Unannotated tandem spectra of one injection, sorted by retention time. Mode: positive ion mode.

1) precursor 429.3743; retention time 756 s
95.0829 / 6; 125.0567 / 6; 135.0774 / 14; 137.1346 / 6; 141.0177 / 6; 149.0933 / 8; 150.8213 / 5; 163.1105 / 22; 165.0904 / 78; 173.1346 / 6; 177.0897 / 8; 177.1254 / 6; 179.1071 / 5; 184.0728 / 16; 186.1116 / 7; 189.1332 / 5; 191.1090 / 19; 205.1280 / 11; 207.1358 / 6; 233.1573 / 11; 252.1275 / 6; 303.2549 / 6; 311.1315 / 5; 331.2640 / 6; 363.1799 / 8; 401.3454 / 7; 417.2915 / 15; 429.3755 / 100

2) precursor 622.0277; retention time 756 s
184.0804 / 3; 241.9416 / 4; 247.9379 / 4; 248.9145 / 4; 254.9290 / 3; 267.9347 / 8; 269.9380 / 4; 285.9499 / 5; 288.9357 / 3; 289.9445 / 4; 290.9293 / 5; 294.1518 / 3; 329.9614 / 5; 331.9550 / 4; 343.2193 / 4; 352.9445 / 3; 393.9741 / 4; 413.9768 / 5; 457.9852 / 3; 477.9965 / 3; 508.3729 / 3; 530.7913 / 4; 540.0112 / 11; 618.4851 / 3; 619.4853 / 21; 620.4180 / 3; 620.4938 / 13; 622.0347 / 100

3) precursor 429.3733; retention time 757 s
97.1048 / 5; 101.0675 / 5; 133.0604 / 5; 147.0471 / 4; 149.0948 / 10; 162.0638 / 4; 163.1099 / 7; 165.0522 / 5; 165.0897 / 30; 168.9795 / 4; 175.1500 / 4; 177.0888 / 20; 178.0952 / 4; 184.0750 / 17; 187.0506 / 4; 187.1067 / 4; 191.1048 / 10; 192.1073 / 5; 202.0332 / 5; 225.0320 / 4; 259.0599 / 5; 299.1284 / 4; 348.2326 / 5; 389.3004 / 4; 420.2828 / 5; 426.7694 / 5; 427.2414 / 6; 429.3707 / 100

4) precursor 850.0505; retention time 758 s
86.0957 / 6; 125.0002 / 7; 146.9809 / 10; 175.9868 / 6; 184.0733 / 100; 185.0755 / 7; 248.9138 / 4; 320.9098 / 4; 603.5582 / 5; 665.5087 / 5; 666.5195 / 4; 668.5162 / 6; 675.9875 / 6; 797.5236 / 4; 808.0151 / 47; 809.0037 / 6; 835.5989 / 7; 848.4916 / 5; 850.0389 / 13

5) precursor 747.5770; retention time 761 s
125.0002 / 6; 184.0735 / 100; 185.0762 / 14; 743.5791 / 11; 744.5859 / 19; 745.5895 / 4

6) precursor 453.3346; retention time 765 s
99.0569 / 4; 109.1013 / 3; 153.9266 / 4; 169.9724 / 5; 183.0994 / 4; 187.0371 / 71; 187.0844 / 4; 188.0387 / 9; 196.9821 / 3; 205.0622 / 4; 207.0077 / 3; 259.8430 / 3; 262.0875 / 4; 271.3204 / 4; 286.0975 / 5; 294.1641 / 4; 325.1654 / 4; 375.1747 / 4; 376.3978 / 4; 394.3602 / 4; 417.4004 / 3; 420.1911 / 4; 427.7711 / 4; 436.5317 / 5; 450.7496 / 4; 451.1898 / 6; 451.2253 / 16; 453.3345 / 100

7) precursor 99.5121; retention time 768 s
88.0052 / 35; 89.0042 / 10; 97.0100 / 100; 98.0057 / 38

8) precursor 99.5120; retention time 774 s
76.9332 / 5; 88.0044 / 27; 97.0097 / 100; 98.0079 / 30

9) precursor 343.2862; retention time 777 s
117.0385 / 13; 121.0976 / 7; 157.0982 / 8; 184.0740 / 100; 186.0775 / 7; 190.9691 / 8; 191.0310 / 12; 196.9814 / 10; 219.0646 / 7; 225.2137 / 12; 231.8804 / 7; 236.2425 / 10; 237.8703 / 7; 241.2294 / 7; 251.0674 / 17; 258.1410 / 10; 258.2770 / 8; 264.2685 / 27; 265.2756 / 23; 286.1029 / 10; 311.2350 / 8; 312.7971 / 10; 318.8647 / 7; 324.2868 / 10; 326.1232 / 12; 341.0638 / 8; 341.2467 / 7; 343.2818 / 22

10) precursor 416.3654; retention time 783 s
80.0214 / 10; 86.0983 / 10; 108.0428 / 13; 110.1066 / 14; 115.9623 / 10; 119.0858 / 14; 133.9715 / 12; 135.0827 / 11; 135.9662 / 10; 147.0446 / 12; 150.0654 / 16; 151.0554 / 12; 151.0768 / 95; 152.0826 / 13; 163.0102 / 11; 165.0883 / 14; 177.0971 / 11; 184.0739 / 10; 185.0091 / 12; 191.1097 / 24; 203.0268 / 14; 215.0319 / 16; 215.1169 / 10; 270.9708 / 12; 277.1774 / 10; 344.7640 / 16; 394.9775 / 11; 416.3667 / 100

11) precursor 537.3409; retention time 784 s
121.1085 / 7; 149.0374 / 7; 199.0987 / 8; 200.1006 / 6; 214.9860 / 7; 217.0663 / 8; 220.1426 / 6; 243.1142 / 6; 248.7728 / 7; 254.9999 / 10; 256.2589 / 5; 282.2806 / 21; 316.8064 / 13; 325.1260 / 7; 326.3598 / 6; 363.7552 / 6; 408.7939 / 5; 459.9879 / 5; 475.3752 / 8; 481.2662 / 6; 489.8030 / 15; 503.4280 / 6; 506.2357 / 6; 534.4566 / 8; 535.3081 / 7; 535.3482 / 6; 535.4541 / 10; 537.3452 / 100

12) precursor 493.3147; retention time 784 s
109.1031 / 9; 158.9645 / 7; 174.0641 / 6; 184.0729 / 7; 196.1079 / 5; 237.1081 / 5; 237.1459 / 8; 267.0793 / 5; 290.7925 / 5; 300.1366 / 5; 305.1458 / 6; 309.1318 / 12; 311.8445 / 7; 321.1286 / 6; 345.2350 / 8; 349.1169 / 6; 395.3753 / 6; 401.2957 / 6; 426.8089 / 6; 453.3509 / 9; 455.4303 / 6; 471.7861 / 6; 477.8022 / 7; 489.8047 / 8; 491.1432 / 6; 491.3031 / 12; 491.4471 / 8; 493.3157 / 100

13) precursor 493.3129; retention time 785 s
111.1169 / 3; 125.0207 / 4; 148.0857 / 4; 165.0517 / 3; 178.1680 / 3; 181.0920 / 3; 187.0366 / 7; 197.0789 / 3; 199.0951 / 5; 216.1810 / 4; 237.1453 / 4; 263.1479 / 3; 292.0926 / 4; 294.1230 / 3; 307.1836 / 4; 333.0929 / 3; 363.1836 / 4; 405.1728 / 3; 433.1055 / 3; 453.7969 / 3; 454.3407 / 4; 455.4756 / 3; 461.8263 / 4; 489.8070 / 4; 490.1600 / 3; 490.3729 / 4; 491.3279 / 3; 493.3137 / 100

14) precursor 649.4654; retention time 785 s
111.1180 / 4; 117.0917 / 8; 167.0680 / 4; 170.1133 / 4; 179.0992 / 5; 181.0841 / 6; 183.1674 / 5; 190.0770 / 6; 199.1457 / 4; 200.9300 / 4; 213.0762 / 12; 214.0813 / 7; 233.1035 / 4; 267.1533 / 6; 371.3281 / 4; 433.6927 / 4; 477.3192 / 6; 531.3630 / 4; 535.3274 / 5; 537.3301 / 7; 538.3124 / 8; 589.4506 / 5; 589.5549 / 5; 590.4387 / 11; 647.3291 / 4; 647.4548 / 32; 647.5220 / 7; 649.4666 / 100

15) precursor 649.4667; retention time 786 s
117.0921 / 8; 135.1116 / 8; 139.0726 / 8; 147.1177 / 16; 149.0921 / 8; 152.1134 / 7; 182.0541 / 8; 197.0590 / 8; 214.0840 / 10; 228.0558 / 8; 235.0473 / 18; 252.2644 / 8; 341.9062 / 9; 347.1745 / 12; 409.2898 / 8; 423.2215 / 9; 535.3254 / 20; 537.3380 / 21; 542.2588 / 11; 586.9786 / 8; 589.4420 / 10; 594.3412 / 8; 631.4979 / 8; 646.5662 / 9; 647.2390 / 8; 647.4520 / 100; 647.5142 / 24; 649.4670 / 85

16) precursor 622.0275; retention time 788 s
105.9858 / 2; 164.9604 / 3; 185.9481 / 3; 193.0490 / 2; 204.9788 / 3; 212.9140 / 3; 228.9071 / 2; 243.9265 / 2; 245.9364 / 3; 248.9820 / 3; 272.9300 / 2; 274.9288 / 4; 287.9400 / 4; 289.9448 / 3; 331.9510 / 4; 349.9706 / 2; 351.9590 / 4; 352.9398 / 3; 393.9628 / 2; 395.9873 / 3; 413.9819 / 3; 415.9728 / 3; 477.9881 / 6; 501.2819 / 2; 540.0028 / 11; 558.0269 / 3; 603.7255 / 3; 622.0299 / 100

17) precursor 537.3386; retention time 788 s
109.0962 / 6; 111.1170 / 8; 117.0664 / 5; 117.9625 / 6; 164.0826 / 7; 215.0844 / 5; 215.7866 / 5; 219.1748 / 5; 223.0615 / 5; 260.1123 / 5; 281.0652 / 7; 281.2952 / 5; 282.2761 / 5; 283.0288 / 6; 315.1444 / 6; 333.2143 / 5; 351.1413 / 6; 363.1712 / 6; 380.3257 / 5; 493.2783 / 5; 495.3593 / 6; 499.2381 / 5; 501.4758 / 6; 515.2891 / 5; 521.5270 / 6; 535.2172 / 8; 535.3905 / 5; 537.3373 / 100

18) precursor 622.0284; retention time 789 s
101.0728 / 6; 123.1203 / 5; 127.9879 / 4; 181.0459 / 5; 186.1259 / 5; 186.9622 / 6; 206.9735 / 5; 225.1436 / 5; 227.9251 / 14; 245.9397 / 8; 248.9180 / 5; 257.2234 / 6; 265.9442 / 7; 274.9285 / 11; 290.9242 / 6; 309.0023 / 5; 331.9476 / 7; 368.1169 / 5; 375.2177 / 4; 393.9707 / 9; 439.3002 / 4; 455.9946 / 5; 478.0270 / 5; 540.0062 / 11; 558.0070 / 14; 616.3622 / 5; 618.5421 / 5; 622.0297 / 100

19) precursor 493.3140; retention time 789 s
108.0088 / 3; 111.1178 / 4; 127.0363 / 4; 169.0892 / 4; 180.8857 / 5; 197.0742 / 4; 202.8733 / 6; 211.1352 / 4; 263.1429 / 6; 274.0086 / 5; 286.8177 / 5; 292.9506 / 4; 305.0938 / 4; 312.1551 / 4; 318.7966 / 12; 327.2088 / 4; 345.0767 / 4; 345.1316 / 6; 381.1881 / 4; 421.2118 / 5; 453.3190 / 4; 473.3298 / 4; 480.2357 / 4; 489.8073 / 10; 490.4453 / 7; 491.2983 / 8; 491.3638 / 7; 493.3126 / 100

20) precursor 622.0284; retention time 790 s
81.0311 / 2; 149.0599 / 2; 186.9622 / 2; 187.9488 / 2; 204.9728 / 2; 205.9235 / 2; 227.9286 / 3; 244.1680 / 2; 244.9309 / 2; 245.9384 / 3; 264.2608 / 2; 267.9481 / 5; 269.9398 / 2; 297.9542 / 2; 309.9619 / 2; 329.9512 / 2; 331.9521 / 3; 343.2704 / 2; 347.3706 / 2; 351.9663 / 2; 393.9737 / 2; 475.9934 / 2; 540.0139 / 8; 558.0114 / 2; 582.8816 / 2; 585.4543 / 2; 603.4025 / 3; 622.0309 / 100

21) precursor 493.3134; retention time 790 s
93.0704 / 4; 133.9811 / 3; 144.8666 / 6; 157.0822 / 4; 171.0625 / 4; 184.0750 / 5; 187.0403 / 11; 190.9068 / 4; 197.9785 / 4; 201.8658 / 5; 215.0872 / 4; 216.0947 / 4; 231.8039 / 4; 233.0174 / 5; 277.1476 / 5; 299.8105 / 6; 310.0426 / 4; 336.8034 / 9; 337.1937 / 4; 351.3290 / 3; 393.1847 / 5; 454.3289 / 5; 459.4592 / 4; 461.3365 / 4; 466.2096 / 4; 474.1731 / 5; 489.7925 / 5; 493.3148 / 100

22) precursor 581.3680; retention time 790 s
80.9483 / 5; 81.0667 / 5; 99.1184 / 6; 113.0929 / 5; 123.0383 / 10; 123.1143 / 4; 124.0857 / 5; 125.1366 / 4; 155.0680 / 5; 167.0996 / 5; 184.0638 / 4; 184.8847 / 4; 192.8950 / 5; 195.1001 / 4; 209.0760 / 4; 212.0950 / 6; 309.1862 / 4; 310.9642 / 5; 353.2650 / 4; 360.1174 / 4; 365.1647 / 4; 391.4062 / 5; 424.7336 / 5; 525.4367 / 5; 533.4497 / 5; 534.7548 / 4; 563.5256 / 5; 581.3647 / 100

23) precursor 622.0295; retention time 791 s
167.9397 / 3; 186.1217 / 2; 211.9307 / 2; 225.9260 / 2; 228.9070 / 3; 248.9778 / 3; 250.9014 / 2; 264.2567 / 2; 266.9272 / 2; 267.9374 / 3; 269.9330 / 2; 282.2832 / 2; 290.9244 / 2; 311.3080 / 2; 331.9515 / 2; 352.9569 / 2; 354.9720 / 2; 355.3682 / 2; 375.1963 / 2; 433.9777 / 2; 477.9877 / 2; 540.0097 / 4; 541.0085 / 2; 582.9910 / 2; 619.4930 / 2; 620.4506 / 3; 620.5175 / 2; 622.0259 / 100

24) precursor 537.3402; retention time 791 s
89.0609 / 4; 97.8550 / 4; 117.9600 / 5; 124.0855 / 4; 141.0496 / 4; 142.9651 / 3; 188.9992 / 4; 204.0076 / 3; 218.8641 / 4; 233.9635 / 5; 239.2006 / 3; 267.0735 / 4; 274.9522 / 5; 282.2785 / 19; 283.2842 / 9; 284.8040 / 3; 289.7990 / 4; 294.7939 / 4; 335.2337 / 5; 336.8090 / 5; 343.7177 / 4; 351.1569 / 4; 381.7971 / 5; 388.2510 / 5; 426.7684 / 4; 488.7337 / 5; 535.3273 / 9; 537.3411 / 100

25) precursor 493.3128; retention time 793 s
86.0970 / 5; 95.0866 / 5; 132.9188 / 5; 140.0665 / 5; 186.9093 / 5; 197.1285 / 4; 218.8687 / 4; 250.1101 / 4; 252.8300 / 4; 284.0303 / 4; 297.3034 / 4; 302.8172 / 5; 307.7984 / 4; 318.7819 / 6; 330.7930 / 4; 368.2337 / 6; 369.6917 / 4; 401.2607 / 4; 415.8101 / 4; 436.4097 / 5; 447.2874 / 6; 448.4690 / 5; 473.3215 / 6; 478.3375 / 6; 488.8209 / 4; 489.8210 / 4; 491.2903 / 11; 493.3138 / 100

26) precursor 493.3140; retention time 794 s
155.0711 / 5; 185.1548 / 4; 187.0376 / 4; 189.0122 / 5; 190.9021 / 4; 194.0549 / 5; 209.0303 / 4; 239.1502 / 8; 243.1280 / 6; 250.9384 / 5; 253.1035 / 4; 259.7865 / 4; 272.7975 / 4; 282.8193 / 5; 287.1493 / 5; 309.9648 / 7; 318.7903 / 5; 381.7888 / 4; 401.7776 / 5; 415.2423 / 3; 427.2232 / 6; 450.1983 / 3; 475.4462 / 3; 475.4959 / 4; 479.4869 / 4; 489.8103 / 10; 491.0415 / 5; 493.3137 / 100

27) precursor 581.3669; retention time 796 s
113.1316 / 7; 138.9700 / 3; 139.1492 / 5; 173.9581 / 4; 192.1108 / 4; 198.9740 / 4; 199.0878 / 4; 209.0810 / 4; 243.0744 / 4; 253.1436 / 5; 272.1580 / 4; 299.1378 / 6; 311.3124 / 5; 315.1815 / 4; 355.1435 / 4; 357.1811 / 4; 381.2914 / 3; 416.1345 / 5; 437.2377 / 4; 437.8171 / 5; 454.2102 / 4; 472.3531 / 3; 501.4971 / 3; 503.4420 / 3; 525.4468 / 3; 543.5624 / 4; 547.2939 / 3; 581.3664 / 100

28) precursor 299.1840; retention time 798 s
150.1293 / 7; 151.0953 / 7; 158.9666 / 4; 188.0385 / 7; 189.0775 / 8; 199.1134 / 11; 216.9021 / 4; 247.2319 / 7; 256.1246 / 5; 261.1834 / 2; 276.0811 / 7; 277.0323 / 7; 277.8969 / 4; 278.9342 / 6; 279.2236 / 7; 280.1363 / 8; 284.3055 / 7; 294.0188 / 4; 299.1842 / 100

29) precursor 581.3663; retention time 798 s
115.0748 / 6; 119.0841 / 5; 121.0638 / 6; 136.1178 / 5; 155.0678 / 4; 169.0896 / 5; 190.8982 / 5; 195.0990 / 5; 201.1056 / 5; 239.2725 / 6; 243.1549 / 6; 249.1488 / 6; 259.1129 / 4; 277.1429 / 6; 296.8825 / 6; 299.1402 / 5; 300.1399 / 6; 317.0912 / 8; 339.1742 / 8; 341.2825 / 5; 375.1946 / 6; 492.3366 / 5; 538.9817 / 6; 552.2880 / 6; 578.8641 / 5; 579.3439 / 14; 579.5244 / 5; 581.3686 / 100

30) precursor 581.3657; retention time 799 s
80.9456 / 3; 111.1176 / 4; 112.0487 / 3; 161.0157 / 3; 196.1723 / 3; 199.0241 / 3; 231.9781 / 3; 233.9019 / 3; 280.1516 / 3; 284.1102 / 6; 287.0937 / 5; 299.1417 / 3; 306.8220 / 3; 321.2193 / 3; 349.2261 / 3; 375.1940 / 3; 381.2368 / 4; 393.2732 / 3; 429.3781 / 3; 478.3278 / 3; 493.2001 / 3; 493.2435 / 3; 510.2245 / 3; 553.3778 / 3; 579.3517 / 3; 579.4040 / 3; 579.5549 / 5; 581.3647 / 100

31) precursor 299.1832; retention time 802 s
80.9454 / 7; 81.0687 / 10; 90.9746 / 5; 98.9584 / 5; 125.0234 / 9; 144.0049 / 9; 159.0920 / 8; 162.8998 / 4; 187.0716 / 6; 188.0818 / 7; 199.0543 / 6; 199.1061 / 5; 207.9047 / 7; 210.8806 / 5; 212.8757 / 7; 214.0964 / 8; 223.1738 / 5; 233.9069 / 7; 253.1844 / 7; 256.1189 / 7; 260.9558 / 5; 261.1404 / 7; 268.0082 / 5; 275.1117 / 5; 281.8228 / 6; 299.1852 / 100

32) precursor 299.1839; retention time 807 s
123.1149 / 7; 135.0865 / 4; 149.1348 / 5; 162.9085 / 4; 165.1053 / 6; 214.1350 / 4; 220.1042 / 7; 233.9015 / 13; 241.8655 / 7; 242.1349 / 6; 253.1759 / 11; 258.9536 / 2; 259.0716 / 6; 275.8031 / 6; 276.0436 / 7; 284.3036 / 7; 299.1847 / 100

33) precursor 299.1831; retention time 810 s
124.0889 / 7; 165.0900 / 8; 202.8681 / 4; 218.0885 / 7; 231.0883 / 4; 233.9025 / 6; 239.1992 / 7; 242.9800 / 2; 253.1735 / 4; 255.2943 / 8; 258.2253 / 9; 258.9140 / 7; 279.9038 / 4; 299.1846 / 100

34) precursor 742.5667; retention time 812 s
86.0966 / 5; 124.9978 / 7; 184.0729 / 100; 185.0748 / 7; 601.5185 / 30; 602.5242 / 12; 603.5310 / 6; 742.5692 / 31

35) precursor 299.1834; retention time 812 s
97.1004 / 8; 158.9634 / 18; 172.0277 / 6; 194.0572 / 5; 228.8991 / 6; 229.1089 / 9; 252.0975 / 7; 253.1758 / 9; 255.2907 / 7; 281.2417 / 8; 284.1193 / 5; 299.1842 / 100

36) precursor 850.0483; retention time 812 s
125.0025 / 7; 146.9799 / 11; 184.0704 / 33; 185.0776 / 11; 190.9004 / 7; 197.0225 / 9; 200.9881 / 7; 225.0382 / 7; 245.9337 / 9; 247.9276 / 7; 299.0656 / 7; 299.9253 / 11; 371.0908 / 9; 372.1092 / 8; 431.2369 / 8; 437.7911 / 7; 445.1208 / 12; 675.9724 / 10; 731.4999 / 9; 751.7294 / 7; 789.4356 / 7; 790.5703 / 14; 794.6009 / 8; 808.0068 / 100; 809.0184 / 23; 846.6471 / 11; 847.5563 / 11; 850.0474 / 15

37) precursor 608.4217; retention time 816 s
109.0725 / 7; 159.0394 / 7; 168.9928 / 8; 205.0529 / 7; 224.9220 / 11; 240.2775 / 6; 251.1292 / 6; 253.1695 / 7; 309.3283 / 6; 310.3132 / 9; 348.2992 / 8; 356.0739 / 6; 371.1025 / 7; 380.0196 / 5; 420.2427 / 5; 475.4117 / 8; 491.2456 / 5; 511.3976 / 5; 547.5898 / 6; 585.0109 / 8; 586.5422 / 9; 590.5558 / 6; 593.3181 / 8; 604.5744 / 6; 605.2247 / 7; 605.5549 / 8; 606.3881 / 9; 608.4194 / 100

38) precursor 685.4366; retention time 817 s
82.0757 / 4; 136.0762 / 5; 137.1330 / 3; 171.0181 / 3; 171.0462 / 5; 181.0747 / 4; 184.0772 / 4; 191.8995 / 3; 264.2722 / 3; 294.0254 / 5; 340.1283 / 3; 345.1544 / 5; 346.0664 / 4; 369.3514 / 7; 371.0949 / 4; 383.1753 / 4; 406.0915 / 5; 407.0747 / 5; 414.6716 / 3; 446.3099 / 4; 500.8797 / 3; 525.8526 / 5; 590.3942 / 3; 598.3241 / 4; 606.1749 / 4; 625.6407 / 5; 664.4736 / 5; 685.4327 / 100

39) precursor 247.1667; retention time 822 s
80.9454 / 4; 90.9757 / 5; 123.0015 / 4; 124.0869 / 100; 125.0897 / 7; 126.0920 / 4; 148.0891 / 8; 153.9814 / 4; 178.9713 / 4; 181.9778 / 12; 189.1139 / 4; 206.1436 / 5; 207.1172 / 4; 247.1683 / 57

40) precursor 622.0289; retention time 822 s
107.9658 / 6; 125.9884 / 10; 164.9581 / 5; 225.9338 / 4; 235.2247 / 4; 236.2370 / 7; 245.9370 / 5; 247.9398 / 7; 254.2531 / 8; 264.2626 / 10; 267.9395 / 9; 274.9470 / 6; 309.9505 / 7; 310.9298 / 5; 329.9589 / 6; 332.0213 / 5; 351.9638 / 5; 415.9781 / 8; 446.6743 / 4; 477.9969 / 5; 540.0029 / 19; 602.5940 / 6; 604.6074 / 14; 605.6185 / 13; 618.4745 / 5; 619.5590 / 9; 620.4523 / 7; 622.0305 / 100

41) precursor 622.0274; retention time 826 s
85.0395 / 7; 186.9619 / 8; 212.9265 / 6; 227.9217 / 11; 243.9388 / 5; 246.9197 / 6; 247.9333 / 11; 248.9183 / 20; 248.9769 / 6; 262.2537 / 11; 287.9442 / 7; 296.9343 / 5; 336.9466 / 6; 339.1051 / 5; 351.9416 / 5; 455.0753 / 5; 455.9745 / 10; 475.9869 / 8; 476.9982 / 5; 540.0018 / 13; 558.0201 / 9; 559.2944 / 5; 583.4822 / 9; 605.6078 / 7; 619.2067 / 6; 619.4481 / 9; 620.4986 / 5; 622.0305 / 100

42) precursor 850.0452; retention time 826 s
146.9807 / 11; 149.9514 / 13; 167.9356 / 12; 184.0728 / 81; 185.0791 / 12; 195.0983 / 12; 204.1546 / 12; 227.9269 / 21; 248.9181 / 14; 273.1876 / 11; 315.0921 / 12; 356.0706 / 11; 361.2734 / 12; 369.1422 / 11; 389.2473 / 13; 462.0012 / 20; 501.0169 / 17; 599.4968 / 12; 675.9987 / 12; 790.5784 / 16; 794.4817 / 11; 808.0004 / 100; 809.0070 / 15; 810.0002 / 12; 847.5696 / 12; 848.1278 / 13; 848.5265 / 21; 850.0538 / 11

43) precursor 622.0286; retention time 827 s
92.0084 / 3; 125.9923 / 6; 185.9553 / 3; 189.9596 / 3; 226.9691 / 3; 245.9324 / 4; 247.9375 / 3; 252.9318 / 4; 262.2507 / 5; 280.2581 / 3; 289.9381 / 4; 295.1594 / 3; 331.9523 / 4; 393.9631 / 5; 437.3035 / 5; 476.0008 / 9; 477.9872 / 5; 498.9363 / 4; 540.0021 / 7; 558.0093 / 4; 565.3892 / 3; 582.9789 / 3; 583.4542 / 5; 590.3354 / 3; 619.3167 / 4; 619.3676 / 4; 619.8547 / 5; 622.0292 / 100

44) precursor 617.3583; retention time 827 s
139.1488 / 31; 149.0980 / 20; 203.1404 / 31; 212.9167 / 25; 219.1772 / 42; 245.9346 / 24; 259.1674 / 24; 264.2703 / 20; 269.9375 / 23; 271.9345 / 31; 292.0639 / 24; 292.9240 / 23; 312.9122 / 24; 320.1598 / 28; 337.2352 / 28; 394.7879 / 20; 397.1360 / 26; 442.2532 / 26; 464.1272 / 20; 478.7694 / 27; 493.9967 / 24; 557.9962 / 25; 589.3183 / 31; 614.3532 / 38; 614.5592 / 65; 614.6561 / 22; 615.5754 / 100; 617.3611 / 95

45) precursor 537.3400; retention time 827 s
99.0437 / 9; 119.9552 / 6; 138.0658 / 9; 141.1256 / 8; 141.8594 / 8; 142.0583 / 7; 145.1078 / 8; 147.0868 / 7; 252.9793 / 7; 265.1405 / 7; 266.7954 / 8; 267.8106 / 8; 280.2667 / 9; 281.3031 / 10; 282.2831 / 12; 299.3076 / 8; 307.8038 / 7; 311.2962 / 13; 318.7913 / 9; 347.1297 / 10; 383.3387 / 9; 393.2492 / 8; 431.7262 / 8; 489.8088 / 20; 491.2721 / 7; 506.3596 / 17; 535.2983 / 10; 537.3370 / 100

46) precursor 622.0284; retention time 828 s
80.9452 / 4; 117.0900 / 4; 125.9957 / 3; 186.9646 / 3; 206.9711 / 3; 212.9183 / 5; 228.9110 / 3; 235.1324 / 3; 246.9790 / 3; 249.9552 / 4; 250.2638 / 4; 253.1054 / 3; 262.2504 / 4; 267.9443 / 4; 268.9214 / 3; 287.9501 / 4; 290.9321 / 4; 310.2572 / 3; 331.9530 / 3; 534.7687 / 4; 536.8496 / 3; 540.0120 / 5; 542.0130 / 3; 583.4183 / 3; 605.6015 / 4; 618.3638 / 3; 619.3694 / 5; 622.0289 / 100

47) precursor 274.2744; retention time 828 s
88.0772 / 5; 107.9667 / 4; 109.0509 / 4; 186.1004 / 4; 191.0873 / 4; 197.0785 / 3; 200.0636 / 5; 207.0824 / 5; 209.0620 / 6; 212.2399 / 4; 254.2490 / 5; 255.2432 / 5; 256.2567 / 11; 274.2760 / 100

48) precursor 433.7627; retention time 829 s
80.9479 / 21; 81.0645 / 22; 86.0973 / 20; 140.9853 / 22; 154.9769 / 25; 165.0229 / 22; 173.0112 / 24; 184.0750 / 100; 195.0678 / 26; 195.8132 / 23; 207.1016 / 19; 208.1247 / 19; 209.0096 / 19; 210.0045 / 19; 211.0217 / 30; 212.0335 / 25; 218.0208 / 21; 237.0051 / 19; 286.2310 / 22; 286.7734 / 19; 315.1294 / 20; 361.1033 / 24; 361.1597 / 57; 363.1622 / 43; 366.1924 / 26; 400.2679 / 20; 431.2943 / 24; 431.4055 / 25

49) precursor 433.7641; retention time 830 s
80.9462 / 15; 96.9240 / 14; 107.9649 / 22; 111.0825 / 12; 123.0798 / 17; 124.9988 / 14; 125.1370 / 11; 138.9127 / 12; 163.0141 / 34; 165.0936 / 13; 168.9938 / 14; 184.0713 / 100; 190.9183 / 11; 190.9974 / 20; 193.8796 / 12; 196.0153 / 15; 199.0020 / 10; 200.8574 / 10; 213.0211 / 16; 227.0220 / 11; 239.0874 / 11; 303.2404 / 12; 322.9906 / 16; 358.2488 / 11; 362.1704 / 14; 363.1793 / 11; 389.1892 / 11; 431.3693 / 24

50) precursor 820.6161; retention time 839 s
86.0966 / 14; 146.9832 / 11; 184.0731 / 100; 465.2315 / 4; 650.5198 / 5; 804.5382 / 4; 810.6047 / 5; 811.5964 / 5; 812.6312 / 6; 816.5777 / 12; 816.6211 / 8; 817.5944 / 19; 818.6212 / 6; 820.6055 / 22

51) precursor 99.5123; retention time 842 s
78.9974 / 36; 79.9970 / 43; 88.0041 / 100; 89.0002 / 53; 97.9986 / 37

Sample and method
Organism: Homo sapiens
MS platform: maXis 4G
Preparation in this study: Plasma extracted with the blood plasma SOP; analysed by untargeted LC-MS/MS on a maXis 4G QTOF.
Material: blood plasma
Clinical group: liver cirrhosis
Data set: Nobel twin study blood plasma
